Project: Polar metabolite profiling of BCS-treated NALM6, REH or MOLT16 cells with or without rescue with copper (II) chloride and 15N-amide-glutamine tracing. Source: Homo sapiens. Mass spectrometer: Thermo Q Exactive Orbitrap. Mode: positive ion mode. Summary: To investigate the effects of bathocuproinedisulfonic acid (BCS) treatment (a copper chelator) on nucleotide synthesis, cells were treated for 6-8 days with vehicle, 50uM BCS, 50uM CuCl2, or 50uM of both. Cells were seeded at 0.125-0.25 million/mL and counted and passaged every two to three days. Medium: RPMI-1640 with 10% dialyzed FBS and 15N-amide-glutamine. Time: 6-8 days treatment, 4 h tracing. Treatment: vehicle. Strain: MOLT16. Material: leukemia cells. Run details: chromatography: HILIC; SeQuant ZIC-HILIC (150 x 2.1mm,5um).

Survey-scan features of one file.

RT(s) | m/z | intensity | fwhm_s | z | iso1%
378 | 138.049 | 9.4e6 | 22 | - | -
378 | 133.032 | 5.6e6 | 22 | 1 | 5
378 | 192.051 | 2.4e6 | 31 | 1 | 9
378 | 90.055 | 1.9e6 | 32 | 1 | 4
378 | 155.069 | 1.2e6 | 23 | - | -
378 | 109.063 | 1.2e6 | 22 | - | -
378 | 516.038 | 1.2e6 | 41 | 1 | 20
379 | 120.066 | 1.6e7 | 36 | - | -
385 | 102.055 | 1.8e7 | 13 | 1 | 4
386 | 222.097 | 4.3e6 | 29 | 1 | 8
389 | 102.055 | 1.8e7 | 19 | - | -
389 | 141.066 | 4.2e6 | 19 | 1 | 6
391 | 159.077 | 3.3e6 | 17 | 1 | 7
395 | 232.081 | 1.5e6 | 38 | 1 | 9
400 | 418.960 | 7.9e6 | 65 | 1 | 15
400 | 814.930 | 5.8e6 | 87 | 1 | 37
401 | 434.934 | 1.4e6 | 55 | 1 | 18
417 | 158.154 | 1.8e6 | 16 | - | -
422 | 191.103 | 1.9e6 | 6 | - | -
423 | 118.086 | 4.7e6 | 25 | 1 | 6
423 | 158.154 | 2.1e6 | 12 | 1 | 10
425 | 124.100 | 4.0e6 | 21 | - | -
426 | 120.066 | 1.8e7 | 25 | 1 | 5
426 | 117.074 | 1.4e6 | 6 | - | -
431 | 165.051 | 1.8e6 | 26 | 1 | 4
433 | 117.074 | 4.3e6 | 7 | - | -
433 | 287.086 | 2.4e6 | 16 | 1 | 12
435 | 122.085 | 2.3e7 | 9 | - | -
435 | 157.061 | 1.3e7 | 6 | 1 | 6
435 | 139.050 | 5.5e6 | 6 | 1 | 7
435 | 245.076 | 2.3e6 | 12 | 1 | 10
435 | 273.071 | 1.3e6 | 12 | 1 | 9
436 | 257.076 | 7.3e6 | 13 | 1 | 11
436 | 387.102 | 2.9e6 | 12 | 1 | 18
436 | 127.050 | 2.0e6 | 10 | - | -
436 | 282.082 | 1.8e6 | 10 | 1 | 11
436 | 305.097 | 1.8e6 | 12 | 1 | 11
436 | 276.070 | 1.5e6 | 12 | - | -
438 | 117.074 | 4.8e6 | 13 | 1 | 2
438 | 192.051 | 3.5e6 | 12 | 1 | 7
438 | 303.081 | 2.0e6 | 10 | 1 | 15
438 | 433.107 | 1.7e6 | 13 | 1 | 19
439 | 116.071 | 8.4e7 | 19 | 1 | 0
439 | 122.085 | 2.4e7 | 12 | - | -
439 | 70.065 | 2.0e6 | 19 | 1 | 6
439 | 306.081 | 1.8e6 | 12 | 1 | 11
439 | 185.092 | 1.8e6 | 26 | 1 | 10
439 | 202.071 | 1.7e6 | 18 | 1 | 11
439 | 75.076 | 1.2e6 | 19 | - | -
441 | 275.087 | 9.7e6 | 19 | 1 | 11
441 | 229.081 | 1.8e6 | 12 | 1 | 13
444 | 378.138 | 8.1e6 | 15 | 1 | 17
444 | 102.055 | 2.3e6 | 10 | - | -
444 | 384.152 | 2.0e6 | 13 | 1 | 12
445 | 145.100 | 1.5e6 | 4 | - | -
445 | 173.056 | 1.4e6 | 85 | - | -
447 | 220.081 | 3.3e6 | 38 | 1 | 8
448 | 247.092 | 3.0e6 | 19 | 1 | 11
448 | 382.133 | 2.9e6 | 29 | - | -
448 | 322.075 | 2.2e6 | 22 | 1 | 16
451 | 263.075 | 6.0e7 | 22 | 1 | 11
451 | 245.065 | 1.9e7 | 22 | 1 | 11
451 | 136.076 | 5.2e6 | 16 | 1 | 10
451 | 256.092 | 1.4e6 | 23 | 1 | 10
451 | 191.104 | 1.3e6 | 26 | - | -
452 | 192.109 | 2.4e7 | 15 | - | -
452 | 182.081 | 1.7e7 | 16 | 1 | 10
452 | 145.100 | 6.0e6 | 13 | - | -
452 | 174.085 | 5.5e6 | 15 | - | -
452 | 285.057 | 4.8e6 | 25 | 1 | 10
452 | 454.176 | 4.5e6 | 13 | 1 | 10
452 | 165.055 | 4.5e6 | 15 | 1 | 12
452 | 444.149 | 3.2e6 | 13 | 1 | 21
452 | 220.094 | 2.8e6 | 16 | 1 | 9
452 | 130.068 | 2.4e6 | 16 | - | -
452 | 187.072 | 2.4e6 | 16 | 1 | 9
452 | 123.044 | 1.7e6 | 16 | 1 | 10
452 | 127.076 | 1.4e6 | 15 | - | -
452 | 308.133 | 1.2e6 | 23 | 1 | 12
452 | 156.074 | 1.2e6 | 15 | - | -
454 | 115.039 | 2.7e6 | 22 | 1 | 6
457 | 171.077 | 2.5e6 | 18 | 1 | 6
457 | 191.105 | 1.1e6 | 6 | - | -
458 | 189.087 | 8.0e6 | 16 | 1 | 8
460 | 217.082 | 1.8e6 | 19 | - | -
460 | 118.086 | 1.8e6 | 83 | - | -
460 | 292.102 | 1.7e6 | 37 | 1 | 14
464 | 162.113 | 4.5e6 | 15 | 1 | 8
464 | 102.055 | 2.6e6 | 18 | - | -
466 | 225.072 | 1.4e6 | 41 | - | -
466 | 164.056 | 1.1e6 | 69 | - | -
467 | 122.081 | 1.7e6 | 16 | - | -
469 | 304.065 | 1.2e6 | 41 | - | -
470 | 208.045 | 5.2e6 | 42 | - | -
470 | 327.102 | 1.2e6 | 31 | - | -
471 | 230.027 | 9.1e6 | 32 | 1 | 7
471 | 278.086 | 2.6e6 | 25 | 1 | 12
471 | 307.065 | 2.2e6 | 25 | 1 | 14
471 | 156.029 | 1.9e6 | 32 | - | -
473 | 274.103 | 5.4e6 | 19 | 1 | 11
473 | 102.055 | 2.6e6 | 12 | - | -
476 | 229.082 | 1.3e6 | 18 | 1 | 11
479 | 166.053 | 3.8e6 | 6 | - | -
479 | 190.035 | 3.4e6 | 66 | 1 | 7
479 | 236.076 | 1.4e6 | 19 | 1 | 10
482 | 250.104 | 5.7e6 | 13 | 1 | 11
483 | 232.081 | 1.2e6 | 60 | - | -
485 | 329.060 | 3.2e6 | 10 | 1 | 11
485 | 351.042 | 1.6e6 | 10 | 1 | 12
486 | 166.053 | 1.1e7 | 12 | 1 | 5
488 | 172.067 | 1.8e6 | 13 | - | -
491 | 225.048 | 3.4e6 | 12 | 1 | 7
491 | 256.045 | 1.1e6 | 39 | 1 | 15
492 | 203.067 | 1.2e8 | 13 | 1 | 8
492 | 185.056 | 4.9e7 | 13 | 1 | 8
492 | 167.045 | 2.1e7 | 13 | 1 | 8
492 | 137.035 | 1.9e7 | 13 | 1 | 6
492 | 155.045 | 5.3e6 | 13 | 1 | 7
492 | 139.050 | 1.7e6 | 15 | - | -
492 | 121.040 | 1.7e6 | 12 | - | -
493 | 187.072 | 2.8e6 | 12 | 1 | 8
493 | 247.092 | 2.0e6 | 16 | 1 | 10
496 | 178.071 | 1.0e7 | 12 | 1 | 7
498 | 205.068 | 3.3e6 | 16 | 1 | 6
498 | 247.057 | 1.0e6 | 10 | - | -
499 | 192.051 | 8.1e7 | 23 | 1 | 7
499 | 217.082 | 7.0e6 | 12 | 1 | 9
499 | 323.011 | 6.7e6 | 12 | 1 | 7
499 | 250.092 | 5.7e6 | 61 | 1 | 10
499 | 319.004 | 4.9e6 | 12 | 1 | 10
499 | 236.076 | 2.8e6 | 22 | 1 | 9
502 | 235.092 | 1.1e6 | 20 | - | -
508 | 202.035 | 1.7e7 | 13 | 1 | 7
511 | 257.076 | 8.3e6 | 22 | 1 | 11
511 | 214.032 | 1.6e6 | 22 | 1 | 11
511 | 171.113 | 1.2e6 | 80 | 1 | 13
511 | 74.097 | 1.1e6 | 96 | - | -
511 | 130.050 | 1.1e6 | 42 | - | -
512 | 294.081 | 4.0e6 | 48 | 1 | 11
512 | 304.065 | 3.9e6 | 12 | 1 | 12
512 | 276.070 | 2.0e6 | 44 | - | -
512 | 319.076 | 1.5e6 | 12 | 1 | 15
512 | 226.180 | 1.2e6 | 115 | - | -
514 | 165.087 | 5.5e6 | 18 | 1 | 5
514 | 232.042 | 4.1e6 | 13 | 1 | 7
514 | 293.097 | 3.7e6 | 28 | - | -
514 | 263.086 | 3.3e6 | 12 | 1 | 10
514 | 148.061 | 2.9e6 | 15 | 1 | 6
514 | 162.076 | 1.8e6 | 12 | - | -
514 | 147.029 | 1.7e6 | 15 | - | -
514 | 238.092 | 1.6e6 | 15 | 1 | 10
514 | 166.071 | 1.5e6 | 23 | - | -
514 | 209.077 | 1.4e6 | 18 | - | -
514 | 264.071 | 1.2e6 | 16 | - | -
515 | 219.097 | 8.8e6 | 16 | 1 | 9
515 | 174.040 | 6.0e6 | 18 | 1 | 7
515 | 194.066 | 2.9e6 | 13 | 1 | 7
515 | 206.066 | 1.7e6 | 9 | - | -
515 | 191.067 | 1.6e6 | 28 | 1 | 8
515 | 201.087 | 1.5e6 | 15 | 1 | 10
515 | 266.086 | 1.5e6 | 16 | 1 | 11
515 | 104.071 | 1.1e6 | 64 | - | -
515 | 210.061 | 1.1e6 | 16 | - | -
517 | 212.095 | 1.1e7 | 26 | 1 | 7
517 | 713.063 | 4.6e6 | 9 | 1 | 7
517 | 711.066 | 3.7e6 | 9 | 1 | 7
517 | 709.068 | 2.1e6 | 9 | - | -
517 | 338.049 | 1.8e6 | 9 | - | -
517 | 340.045 | 1.4e6 | 10 | - | -
517 | 268.102 | 1.1e6 | 18 | - | -
517 | 446.052 | 1.1e6 | 9 | 1 | 14
518 | 120.066 | 3.5e7 | 9 | 1 | 5
518 | 102.055 | 6.9e6 | 12 | 1 | 5
518 | 717.057 | 2.3e6 | 9 | - | -
520 | 203.067 | 4.4e7 | 12 | 1 | 8
520 | 125.076 | 1.3e7 | 9 | - | -
520 | 412.116 | 3.5e6 | 7 | 1 | 13
520 | 74.060 | 2.8e6 | 9 | - | -
520 | 107.065 | 1.7e6 | 9 | - | -
520 | 78.067 | 1.2e6 | 9 | - | -
521 | 132.066 | 1.2e8 | 16 | 1 | 6
521 | 233.076 | 1.3e7 | 13 | 1 | 9
521 | 215.066 | 3.3e6 | 13 | 1 | 9
521 | 86.060 | 2.7e6 | 16 | - | -
523 | 225.048 | 2.6e6 | 13 | 1 | 13
523 | 362.082 | 1.1e6 | 20 | - | -
524 | 125.000 | 1.9e6 | 7 | - | -
527 | 441.162 | 2.2e7 | 13 | 1 | 21
527 | 132.076 | 5.5e6 | 9 | 1 | 7
527 | 258.120 | 2.5e6 | 15 | 1 | 9
527 | 259.107 | 1.4e6 | 7 | - | -
527 | 156.077 | 1.1e6 | 19 | - | -
528 | 280.091 | 4.5e6 | 15 | 1 | 9
528 | 132.069 | 1.1e6 | 13 | - | -
530 | 258.109 | 4.0e8 | 18 | 1 | 9
530 | 132.077 | 5.2e6 | 13 | 1 | 8
530 | 125.000 | 2.8e6 | 10 | - | -
530 | 184.073 | 2.7e6 | 18 | 1 | 8
530 | 94.062 | 1.6e6 | 6 | - | -
534 | 130.063 | 1.7e6 | 12 | - | -
536 | 94.062 | 2.6e6 | 9 | - | -
536 | 133.069 | 2.5e6 | 9 | - | -
539 | 430.108 | 1.2e6 | 12 | 1 | 20
540 | 170.058 | 4.2e6 | 13 | 1 | 5
540 | 345.055 | 2.9e6 | 16 | 1 | 13
540 | 148.061 | 2.0e6 | 9 | - | -
543 | 102.068 | 1.5e6 | 6 | - | -
546 | 664.115 | 9.6e6 | 15 | 1 | 26
546 | 104.107 | 6.3e6 | 23 | 1 | 5
546 | 146.093 | 1.1e6 | 15 | - | -
547 | 171.149 | 2.9e6 | 657 | - | -
549 | 130.057 | 1.2e6 | 17 | - | -
550 | 147.077 | 1.3e7 | 7 | 1 | 11
550 | 130.045 | 3.0e6 | 9 | - | -
550 | 508.123 | 1.1e6 | 12 | - | -
552 | 84.044 | 2.5e7 | 9 | 1 | 5
553 | 130.050 | 4.6e8 | 16 | 1 | 5
553 | 131.047 | 1.1e8 | 16 | 1 | 6
553 | 171.077 | 1.2e7 | 17 | 1 | 10
553 | 102.055 | 1.9e6 | 25 | - | -
553 | 201.051 | 1.3e6 | 13 | - | -
555 | 148.074 | 5.3e8 | 16 | 1 | 6
555 | 147.077 | 1.3e7 | 9 | 1 | 20
555 | 133.061 | 1.0e7 | 4 | - | -
555 | 102.068 | 7.7e6 | 16 | 1 | 5
556 | 84.044 | 2.5e7 | 10 | 1 | 5
556 | 130.054 | 2.1e6 | 17 | 1 | 11
558 | 473.119 | 1.5e6 | 12 | 1 | 21
561 | 131.053 | 1.6e7 | 7 | - | -
561 | 233.076 | 7.4e6 | 16 | 1 | 9
561 | 87.055 | 6.1e6 | 6 | 1 | 5
561 | 268.102 | 1.2e6 | 22 | - | -
562 | 177.040 | 1.3e7 | 19 | 1 | 6
562 | 194.066 | 2.6e6 | 19 | 1 | 10
563 | 87.055 | 7.4e6 | 7 | 1 | 4
563 | 106.050 | 3.7e6 | 6 | - | -
563 | 249.107 | 3.0e6 | 41 | 1 | 8
563 | 493.110 | 2.3e6 | 15 | 1 | 26
563 | 129.018 | 2.1e6 | 17 | 1 | 10
563 | 134.058 | 1.6e6 | 12 | - | -
563 | 375.039 | 1.4e6 | 25 | - | -
563 | 215.066 | 1.3e6 | 13 | - | -
565 | 133.061 | 1.0e8 | 12 | 1 | 4
565 | 263.086 | 5.5e7 | 12 | 1 | 10
565 | 245.076 | 5.5e6 | 12 | 1 | 9
565 | 174.040 | 4.4e6 | 33 | - | -
565 | 116.034 | 4.2e6 | 12 | 1 | 5
565 | 141.018 | 2.7e6 | 17 | - | -
565 | 322.075 | 1.5e6 | 16 | - | -
565 | 95.013 | 1.2e6 | 19 | - | -
565 | 227.066 | 1.1e6 | 9 | - | -
566 | 333.085 | 2.6e7 | 17 | 1 | 10
566 | 361.056 | 1.2e7 | 19 | 1 | 14
566 | 192.051 | 8.7e6 | 17 | 1 | 7
566 | 134.064 | 4.8e6 | 13 | 1 | 12
566 | 378.082 | 4.6e6 | 19 | 1 | 13
566 | 336.089 | 3.8e6 | 19 | 1 | 9
566 | 360.060 | 3.3e6 | 19 | - | -
566 | 293.097 | 3.0e6 | 16 | 1 | 12
566 | 199.022 | 2.9e6 | 13 | 1 | 8
566 | 382.041 | 2.6e6 | 15 | - | -
566 | 120.066 | 2.5e6 | 36 | - | -
566 | 232.042 | 2.4e6 | 13 | 1 | 8
566 | 203.067 | 2.4e6 | 15 | - | -
566 | 399.011 | 1.4e6 | 15 | 1 | 17
566 | 377.086 | 1.3e6 | 22 | - | -
566 | 276.997 | 1.2e6 | 17 | - | -
566 | 743.087 | 1.1e6 | 13 | - | -
568 | 347.071 | 1.3e7 | 10 | 1 | 12
568 | 383.038 | 1.0e7 | 15 | 1 | 13
568 | 191.067 | 1.0e7 | 10 | 1 | 6
568 | 257.076 | 8.9e6 | 10 | 1 | 10
568 | 165.088 | 6.4e6 | 77 | - | -
568 | 329.060 | 5.1e6 | 10 | 1 | 14
568 | 156.077 | 4.1e6 | 77 | - | -
568 | 239.066 | 2.9e6 | 10 | 1 | 12
568 | 276.070 | 2.6e6 | 16 | 1 | 11
568 | 210.061 | 2.5e6 | 15 | - | -
568 | 166.071 | 1.5e6 | 15 | - | -
568 | 104.071 | 1.2e6 | 13 | - | -
568 | 231.061 | 1.2e6 | 9 | - | -
569 | 224.076 | 1.1e7 | 9 | 1 | 7
569 | 294.081 | 1.0e7 | 7 | 1 | 9
569 | 106.050 | 6.2e6 | 22 | - | -
569 | 250.091 | 4.6e6 | 10 | 1 | 11
571 | 162.076 | 6.9e6 | 6 | - | -
571 | 154.074 | 6.4e6 | 4 | - | -
572 | 508.110 | 2.6e6 | 9 | 1 | 21
572 | 391.097 | 1.1e6 | 16 | 1 | 21
574 | 148.061 | 2.8e8 | 10 | 1 | 5
574 | 84.044 | 1.9e7 | 13 | 1 | 4
574 | 149.064 | 1.8e7 | 7 | 1 | 2
574 | 154.074 | 8.6e6 | 12 | - | -
574 | 136.064 | 2.6e6 | 13 | - | -
574 | 130.045 | 1.1e6 | 10 | - | -
575 | 102.055 | 1.4e7 | 13 | 1 | 5
575 | 131.034 | 1.3e6 | 15 | - | -
577 | 162.076 | 1.9e7 | 7 | - | -
577 | 184.080 | 1.3e6 | 16 | - | -
578 | 106.050 | 6.6e6 | 12 | 1 | 4
578 | 76.039 | 1.1e6 | 16 | - | -
579 | 184.074 | 2.4e8 | 17 | 1 | 6
579 | 367.138 | 5.2e6 | 12 | 1 | 11
579 | 216.063 | 3.7e6 | 12 | 1 | 6
579 | 206.055 | 2.7e6 | 16 | - | -
581 | 180.087 | 6.7e6 | 25 | - | -
581 | 399.143 | 5.6e6 | 17 | 1 | 16
581 | 125.000 | 1.9e6 | 16 | - | -
582 | 162.076 | 2.2e7 | 16 | 1 | 7
582 | 262.050 | 5.7e6 | 20 | 1 | 5
582 | 184.067 | 1.6e6 | 9 | - | -
584 | 144.066 | 2.7e6 | 22 | - | -
585 | 350.070 | 1.4e6 | 18 | 1 | 12
587 | 220.081 | 1.6e6 | 15 | 1 | 12
588 | 263.086 | 1.2e7 | 15 | 1 | 11
590 | 134.045 | 2.4e7 | 13 | 1 | 4
590 | 88.039 | 3.1e6 | 13 | - | -
590 | 139.055 | 2.2e6 | 13 | - | -
590 | 116.034 | 1.5e6 | 13 | - | -
590 | 688.130 | 1.5e6 | 13 | 1 | 27
594 | 505.070 | 5.7e7 | 15 | 1 | 20
594 | 508.073 | 8.5e6 | 15 | 1 | 16
594 | 527.052 | 2.8e6 | 16 | 1 | 22
594 | 306.074 | 1.3e6 | 15 | 1 | 13
595 | 322.088 | 2.8e6 | 13 | - | -
595 | 419.081 | 1.7e6 | 16 | 1 | 21
597 | 261.071 | 1.7e6 | 18 | 1 | 10
597 | 173.021 | 1.4e6 | 15 | - | -
598 | 321.091 | 5.5e6 | 18 | - | -
598 | 459.071 | 1.4e6 | 35 | - | -
600 | 477.080 | 4.6e6 | 19 | 1 | 18
601 | 120.066 | 3.4e6 | 12 | - | -
601 | 74.097 | 1.4e6 | 61 | - | -
603 | 250.092 | 4.9e6 | 15 | 1 | 10
606 | 428.035 | 1.9e6 | 20 | - | -
607 | 148.073 | 2.5e7 | 29 | 1 | 6
607 | 162.076 | 5.5e6 | 28 | - | -
607 | 84.044 | 3.5e6 | 36 | - | -
607 | 102.055 | 3.4e6 | 47 | - | -
607 | 118.086 | 1.5e6 | 296 | - | -
610 | 167.068 | 1.2e6 | 15 | - | -
612 | 166.071 | 3.0e8 | 16 | 1 | 6
612 | 120.066 | 6.2e6 | 20 | 1 | 4
612 | 608.089 | 4.0e6 | 13 | 1 | 37
612 | 320.107 | 2.7e6 | 15 | 1 | 13
614 | 239.066 | 4.2e6 | 19 | 1 | 12
614 | 204.087 | 1.9e6 | 15 | 1 | 7
616 | 134.045 | 2.8e6 | 16 | - | -
616 | 230.066 | 1.7e6 | 19 | 1 | 10
617 | 293.097 | 1.0e7 | 16 | 1 | 10
617 | 303.081 | 1.2e6 | 22 | 1 | 13
619 | 210.061 | 2.6e7 | 15 | 1 | 7
619 | 174.040 | 5.7e6 | 16 | 1 | 9
619 | 329.060 | 3.4e6 | 33 | 1 | 14
619 | 428.082 | 1.6e6 | 16 | 1 | 15
619 | 157.013 | 1.1e6 | 12 | - | -
619 | 249.045 | 1.1e6 | 13 | - | -
619 | 128.034 | 1.1e6 | 19 | - | -
620 | 192.051 | 2.1e7 | 16 | 1 | 7
620 | 233.026 | 1.2e7 | 13 | 1 | 6
620 | 275.087 | 2.2e6 | 45 | 1 | 12
620 | 451.119 | 1.6e6 | 15 | 1 | 19
620 | 231.097 | 1.5e6 | 16 | 1 | 9
620 | 304.065 | 1.3e6 | 26 | - | -
620 | 190.035 | 1.1e6 | 26 | - | -
622 | 191.067 | 6.6e6 | 16 | 1 | 6
622 | 228.071 | 2.4e6 | 12 | - | -
622 | 156.029 | 1.4e6 | 16 | - | -
623 | 350.070 | 3.7e6 | 28 | 1 | 15
623 | 402.086 | 3.1e6 | 12 | - | -
623 | 208.045 | 2.7e6 | 19 | 1 | 7
623 | 322.075 | 2.5e6 | 22 | 1 | 12
623 | 407.042 | 1.7e6 | 15 | - | -
623 | 164.056 | 1.6e6 | 13 | - | -
623 | 74.097 | 1.3e6 | 266 | - | -
623 | 146.045 | 1.2e6 | 19 | - | -
623 | 446.093 | 1.2e6 | 16 | - | -
625 | 276.070 | 1.4e6 | 29 | - | -
625 | 213.048 | 1.3e6 | 15 | - | -
626 | 291.081 | 2.4e6 | 13 | 1 | 10
626 | 142.027 | 1.6e6 | 16 | - | -
628 | 204.050 | 8.9e6 | 13 | 1 | 7
628 | 337.087 | 2.0e6 | 23 | 1 | 13
628 | 168.029 | 1.5e6 | 12 | - | -
629 | 231.011 | 1.2e7 | 15 | 1 | 7
629 | 226.056 | 2.6e6 | 13 | 1 | 7
630 | 314.107 | 1.9e6 | 15 | 1 | 12
630 | 278.086 | 1.7e6 | 41 | - | -
630 | 296.096 | 1.6e6 | 29 | 1 | 14
630 | 384.076 | 1.4e6 | 6 | - | -
630 | 244.045 | 1.3e6 | 19 | 1 | 10
630 | 251.087 | 1.0e6 | 6 | - | -
633 | 263.123 | 3.3e6 | 12 | 1 | 10
633 | 368.081 | 1.2e6 | 34 | - | -
635 | 390.063 | 1.7e6 | 35 | 1 | 16
635 | 332.060 | 1.4e6 | 29 | - | -
641 | 165.088 | 6.3e6 | 19 | - | -
648 | 369.052 | 2.3e6 | 13 | 1 | 13
653 | 489.085 | 1.2e6 | 13 | 1 | 17
657 | 391.097 | 5.4e6 | 15 | 1 | 15
